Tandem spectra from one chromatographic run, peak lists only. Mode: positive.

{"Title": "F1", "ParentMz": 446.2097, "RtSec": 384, "productMz": [168.076,199.148,223.097,317.185,332.234,363.165,380.215,390.294,408.162,410.271,426.313,444.290], "ab": [1.000,0.389,0.976,0.476,0.377,0.494,0.414,0.438,0.401,0.457,0.389,0.747]}

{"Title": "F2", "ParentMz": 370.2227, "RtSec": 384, "productMz": [95.085,105.071,110.092,121.068,121.101,123.080,124.089,138.137,139.111,140.113,146.110,156.136,159.057,161.053,165.091,211.062,214.135,214.964,215.120,216.131,217.118,218.120,227.125,232.146,233.153,234.144,235.147,238.049,300.183,310.089,328.207,331.222,332.226,352.242,363.151,368.224], "ab": [0.188,0.128,0.046,0.048,0.066,0.212,0.050,0.049,0.125,0.055,0.049,0.106,0.120,0.079,0.050,0.049,1.000,0.050,0.806,0.431,0.322,0.082,0.131,0.308,0.164,0.177,0.100,0.046,0.050,0.048,0.046,0.206,0.086,0.060,0.057,0.071]}

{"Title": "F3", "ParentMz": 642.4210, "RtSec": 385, "productMz": [331.224,332.228,333.231,334.236,335.238], "ab": [1.000,0.338,0.062,0.994,0.187]}

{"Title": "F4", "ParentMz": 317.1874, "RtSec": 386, "productMz": [81.931,91.057,93.071,105.067,111.045,111.078,117.070,121.066,121.100,125.060,129.071,139.040,139.076,142.084,143.089,150.110,153.055,154.060,163.038,163.114,163.147,165.054,167.068,173.104,183.115,187.152,189.092,191.105,193.092,207.138,223.126,229.168,232.978,314.336,315.151,315.230], "ab": [0.215,0.211,0.198,0.194,0.223,0.285,0.198,0.219,0.198,0.389,0.211,0.393,0.393,0.219,0.326,0.194,0.314,0.368,0.219,0.215,0.277,0.252,0.339,0.227,0.219,0.215,0.211,0.265,0.219,0.211,0.198,0.252,0.227,0.236,0.219,1.000]}

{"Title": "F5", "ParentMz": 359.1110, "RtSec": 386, "productMz": [117.070,121.066,160.122,169.104,187.135,193.077,195.172,196.183,207.178,217.082,221.075,223.100,223.141,225.167,229.079,234.115,235.099,250.218,252.271,282.170,288.914,297.245,314.124,319.212,323.165,324.179,328.211,331.224,357.148,357.256], "ab": [0.479,0.458,0.436,0.670,0.489,0.468,0.542,0.511,0.479,0.404,0.564,0.521,0.479,0.415,0.617,0.394,0.479,0.404,0.447,0.383,0.521,0.426,0.373,0.394,0.755,0.596,0.617,0.394,0.511,1.000]}

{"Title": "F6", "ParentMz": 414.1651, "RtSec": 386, "productMz": [117.012,129.073,131.082,145.101,155.066,159.079,163.038,163.058,173.134,179.064,197.086,213.977,216.078,217.158,227.127,234.099,235.128,251.958,253.136,254.140,255.132,271.153,299.131,301.154,303.143,331.219,334.234,335.243,337.232,337.280,339.197,363.709,378.255,380.223,396.176,411.246], "ab": [0.078,0.076,0.133,0.076,0.082,0.090,0.099,0.078,0.126,0.076,0.138,0.078,0.073,0.135,0.102,0.075,0.145,0.079,1.000,0.133,0.323,0.129,0.090,0.085,0.072,0.124,0.326,0.127,0.078,0.084,0.097,0.075,0.091,0.154,0.097,0.190]}

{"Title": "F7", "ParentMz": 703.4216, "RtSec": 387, "productMz": [334.235,392.233,393.236,394.230,395.232], "ab": [0.046,1.000,0.287,0.589,0.106]}

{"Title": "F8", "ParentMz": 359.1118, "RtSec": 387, "productMz": [105.070,131.083,155.059,155.082,157.060,158.968,159.111,167.094,185.135,198.110,210.129,218.047,221.045,226.955,230.896,264.189,270.158,284.142,293.119,296.895,302.184,310.198,316.233,319.226,323.161,323.202,324.167,346.113,348.690,357.109,357.249], "ab": [0.088,0.086,0.086,0.093,0.090,0.086,0.093,0.111,0.084,0.103,0.082,0.082,0.090,0.097,0.103,0.090,0.090,0.086,0.097,0.086,0.088,0.082,0.082,0.090,1.000,0.156,0.212,0.086,0.084,0.086,0.086]}

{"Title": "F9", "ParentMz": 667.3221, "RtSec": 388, "productMz": [323.161,331.224,332.227,334.235,359.139,360.142,361.135,362.138], "ab": [0.034,0.660,0.162,0.057,1.000,0.199,0.271,0.078]}

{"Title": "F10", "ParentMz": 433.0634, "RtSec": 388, "productMz": [97.069,129.068,131.087,139.038,149.141,153.054,155.064,157.098,159.114,161.131,164.089,165.092,168.078,176.079,193.085,206.097,229.046,233.122,234.124,240.147,259.146,283.164,303.122,310.187,315.196,316.200,339.145,351.168,352.175,353.172,383.161,393.194,395.120,397.119,398.119,431.098], "ab": [0.080,0.071,0.098,0.159,0.073,0.152,0.105,0.095,0.161,0.207,0.068,0.072,0.141,0.095,0.107,0.108,0.068,0.126,0.090,0.071,0.073,0.076,0.069,0.076,0.860,0.312,0.071,0.445,0.127,0.105,0.069,0.089,0.096,0.239,0.111,1.000]}

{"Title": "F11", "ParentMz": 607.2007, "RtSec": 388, "productMz": [111.118,121.103,160.077,164.106,177.153,189.135,195.172,239.133,241.107,261.216,267.120,270.319,271.090,271.318,272.085,273.100,275.156,283.263,296.199,310.184,329.188,331.223,334.097,353.224,360.140,381.216,383.165,385.138,429.148,434.378,468.188,495.281,496.295,527.258,595.860,602.918], "ab": [0.225,0.255,0.255,0.275,0.214,0.260,0.454,0.219,0.327,0.230,0.230,0.398,0.230,0.434,0.286,0.490,0.214,0.245,0.214,0.281,0.291,0.383,0.214,0.275,0.260,0.255,0.225,0.235,0.265,0.235,0.260,1.000,0.393,0.255,0.219,0.270]}

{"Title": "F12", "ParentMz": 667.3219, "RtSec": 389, "productMz": [323.160,331.224,332.228,359.139,360.142,361.136,362.140], "ab": [0.035,0.630,0.129,1.000,0.143,0.281,0.033]}

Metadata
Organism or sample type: Cyanobacteria
Mass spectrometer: maXis
Preparation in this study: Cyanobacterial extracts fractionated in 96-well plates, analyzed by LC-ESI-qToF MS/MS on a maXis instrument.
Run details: method: LC-ESI-qToF MS/MS, maXis
Project: Cyanobacteria
Accession: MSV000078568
